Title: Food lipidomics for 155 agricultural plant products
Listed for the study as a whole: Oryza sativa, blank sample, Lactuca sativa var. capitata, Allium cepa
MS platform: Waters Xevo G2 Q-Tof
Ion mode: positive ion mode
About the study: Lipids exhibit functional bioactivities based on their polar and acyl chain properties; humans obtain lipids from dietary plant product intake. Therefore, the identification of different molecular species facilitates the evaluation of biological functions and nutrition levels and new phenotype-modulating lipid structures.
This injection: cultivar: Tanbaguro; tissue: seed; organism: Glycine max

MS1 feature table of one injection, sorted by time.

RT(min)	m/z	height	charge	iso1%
0.89	239.162	6.7e2	-	-
0.89	187.098	6.3e2	-	-
0.89	295.151	6.3e2	-	-
0.90	223.133	9.1e2	-	-
0.90	241.142	8.8e2	-	-
0.90	257.140	7.5e2	-	-
0.90	113.064	6.6e2	-	-
0.90	101.064	5.7e2	-	-
0.90	181.090	5.5e2	-	-
0.90	255.159	1.1e3	-	-
0.90	139.049	1.0e3	-	-
0.90	304.174	8.9e2	-	-
0.90	197.115	8.8e2	-	-
0.90	241.148	6.8e2	-	-
0.90	271.161	6.3e2	-	-
0.91	171.149	1.4e3	-	-
0.91	129.094	9.2e2	-	-
0.91	285.166	7.5e2	-	-
0.91	251.130	7.4e2	-	-
0.91	213.115	1.6e3	-	-
0.91	269.247	1.1e3	-	-
0.91	267.162	9.0e2	-	-
0.91	391.286	7.7e2	-	-
0.91	139.079	7.4e2	-	-
0.91	195.145	6.8e2	-	-
0.91	199.098	6.8e2	-	-
0.91	153.094	6.3e2	-	-
0.92	179.105	8.0e2	-	-
0.92	215.127	6.1e2	-	-
0.92	195.138	8.5e2	-	-
0.93	269.139	1.1e3	-	-
0.93	227.198	9.5e2	-	-
0.93	245.144	9.0e2	-	-
0.93	119.091	7.6e2	-	-
0.93	185.084	7.0e2	-	-
0.93	253.182	6.7e2	-	-
0.93	225.190	6.4e2	-	-
0.93	157.123	5.9e2	-	-
0.93	258.172	5.4e2	-	-
0.93	198.161	5.4e2	-	-
0.93	197.118	1.3e3	-	-
0.93	171.104	1.1e3	-	-
0.93	195.128	9.0e2	-	-
0.93	195.103	7.4e2	-	-
0.93	205.085	1.2e3	-	-
0.93	130.161	7.6e2	-	-
0.94	115.076	1.2e3	-	-
0.94	229.143	1.1e3	-	-
0.94	143.069	5.4e2	-	-
0.94	253.143	1.3e3	-	-
0.94	269.143	6.5e2	-	-
0.94	318.188	6.1e2	-	-
0.94	235.131	6.0e2	-	-
0.95	297.251	6.1e2	-	-
0.95	228.199	1.8e3	-	-
0.95	255.192	1.1e3	-	-
0.95	265.212	1.0e3	-	-
0.95	244.155	9.9e2	-	-
0.95	271.191	8.6e2	-	-
0.95	253.138	8.2e2	-	-
0.95	113.061	6.1e2	-	-
0.95	101.062	6.0e2	-	-
0.95	127.077	5.6e2	-	-
0.95	197.154	5.6e2	-	-
0.96	211.098	1.2e3	-	-
0.96	170.133	9.7e2	-	-
0.96	151.101	8.7e2	-	-
0.96	123.119	7.2e2	-	-
0.96	275.167	5.4e2	-	-
0.96	262.173	5.4e2	-	-
0.96	229.141	1.5e3	-	-
0.96	169.124	5.9e2	-	-
0.96	215.126	6.2e2	-	-
0.96	276.180	5.6e2	-	-
0.97	227.204	1.0e3	-	-
0.97	267.154	9.3e2	-	-
0.97	262.168	8.1e2	-	-
0.97	151.113	6.0e2	-	-
0.97	243.125	6.6e2	-	-
0.97	234.136	5.8e2	-	-
0.98	155.107	1.4e3	-	-
0.98	260.146	1.1e3	-	-
0.98	239.161	7.2e2	-	-
0.98	155.074	6.4e2	-	-
0.98	279.235	5.8e2	-	-
0.98	318.191	5.9e2	-	-
0.98	151.101	5.8e2	-	-
0.98	143.111	5.6e2	-	-
0.98	304.170	5.4e2	-	-
0.99	195.145	1.5e3	-	-
0.99	205.089	1.3e3	-	-
0.99	225.114	1.1e3	-	-
0.99	229.148	1.0e3	-	-
0.99	276.140	7.9e2	-	-
0.99	165.093	5.5e2	-	-
1.00	229.143	1.5e3	-	-
1.00	246.170	1.0e3	-	-
1.00	139.052	9.8e2	-	-
1.00	315.252	9.4e2	-	-
1.00	139.076	8.3e2	-	-
